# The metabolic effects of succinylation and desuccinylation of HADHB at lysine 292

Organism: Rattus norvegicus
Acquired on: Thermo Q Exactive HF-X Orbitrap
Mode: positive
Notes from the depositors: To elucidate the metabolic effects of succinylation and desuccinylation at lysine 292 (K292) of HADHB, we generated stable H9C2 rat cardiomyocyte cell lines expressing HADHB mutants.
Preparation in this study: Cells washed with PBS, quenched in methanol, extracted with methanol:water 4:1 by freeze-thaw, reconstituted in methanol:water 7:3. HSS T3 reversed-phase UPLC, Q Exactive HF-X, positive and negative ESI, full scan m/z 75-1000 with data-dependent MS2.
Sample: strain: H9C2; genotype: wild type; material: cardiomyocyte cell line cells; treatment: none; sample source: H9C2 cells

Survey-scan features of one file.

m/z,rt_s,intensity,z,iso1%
710.3621,232,8.8e5,-,-
582.2902,232,8.7e5,-,-
339.0936,232,3.7e6,-,-
290.1428,232,3.5e6,-,-
835.7867,232,2.1e6,3,126
572.3233,232,1.1e6,-,-
737.7452,232,8.7e5,-,-
195.1014,233,8.7e5,-,-
535.2928,233,8.5e5,-,-
111.0807,234,3.0e6,-,-
386.2741,234,8.2e5,-,-
695.2936,235,1.3e6,3,130
690.8941,235,8.8e5,-,-
188.1280,235,8.5e5,-,-
273.1673,235,3.1e6,-,-
251.1862,235,2.7e6,-,-
621.3175,235,2.3e6,-,-
128.1074,235,2.2e6,-,-
153.0912,235,1.7e6,-,-
271.1516,235,1.2e6,-,-
439.2016,235,1.1e6,-,-
146.9804,235,9.8e5,-,-
490.7069,236,1.1e6,-,-
572.4904,236,9.7e5,-,-
682.7580,237,1.1e6,-,-
490.9954,237,1.0e6,-,-
560.2288,237,7.7e5,-,-
396.1472,238,1.3e6,-,-
331.1093,238,1.1e6,-,-
532.1425,238,7.9e5,-,-
873.9437,238,4.4e6,2,79
669.3351,238,2.5e6,2,66
434.1956,238,2.1e6,-,-
583.3019,238,1.7e6,-,-
131.0856,238,1.4e6,-,-
472.1736,238,1.2e6,-,-
646.8312,238,1.2e6,2,93
287.1467,238,1.1e6,-,-
520.2293,238,7.8e5,-,-
682.9622,239,1.3e6,-,-
572.6596,239,8.2e5,-,-
187.0842,240,1.0e6,-,-
315.1093,241,9.3e6,1,19
721.1858,241,1.6e6,-,-
271.1153,241,1.2e6,-,-
114.0736,241,9.6e5,-,-
251.1262,241,9.1e5,-,-
721.5804,241,9.1e5,-,-
217.1062,242,5.4e6,-,-
239.0896,242,4.2e6,-,-
721.3850,242,1.4e6,-,-
234.1337,242,1.3e6,-,-
129.0546,242,8.9e5,-,-
149.0962,242,8.1e5,-,-
732.7909,243,7.9e6,-,-
299.1489,243,5.7e6,-,-
630.3583,243,5.1e6,2,64
135.0808,243,3.5e6,-,-
321.1304,243,2.7e6,-,-
510.1555,243,1.3e6,-,-
690.5915,243,1.2e6,-,-
165.0759,243,1.1e6,-,-
690.4654,243,1.0e6,-,-
882.8928,244,1.0e7,2,95
732.5896,244,8.2e6,-,-
732.9917,244,5.8e6,-,-
732.3874,244,5.4e6,1,30
733.1849,244,3.1e6,-,-
915.7389,244,2.0e6,-,-
915.4788,244,1.9e6,2,75
211.1333,244,1.3e6,-,-
317.1923,244,1.3e6,-,-
604.8173,244,1.1e6,-,-
537.1656,244,9.3e5,-,-
604.2194,244,9.1e5,-,-
621.5689,244,1.8e6,-,-
508.2992,244,1.7e6,-,-
789.0987,244,1.2e6,-,-
788.8139,244,1.2e6,-,-
690.3377,244,1.1e6,-,-
737.4007,245,1.4e6,-,-
293.1855,245,1.2e6,-,-
916.2282,245,1.0e6,-,-
302.9874,246,8.8e6,1,13
732.9827,246,4.0e6,-,-
468.1461,246,2.3e6,-,-
201.0068,246,2.1e6,-,-
208.9924,246,1.6e6,-,-
177.0119,246,1.4e6,-,-
324.9683,246,1.1e6,-,-
417.6756,246,9.2e5,-,-
234.9989,247,4.6e6,-,-
287.1132,247,3.9e6,-,-
256.1342,247,1.6e6,-,-
165.0910,247,9.7e5,-,-
247.1119,247,9.3e5,-,-
229.2276,247,2.3e6,-,-
265.0695,247,1.9e6,-,-
242.0576,247,1.7e6,-,-
202.5607,247,1.4e6,-,-
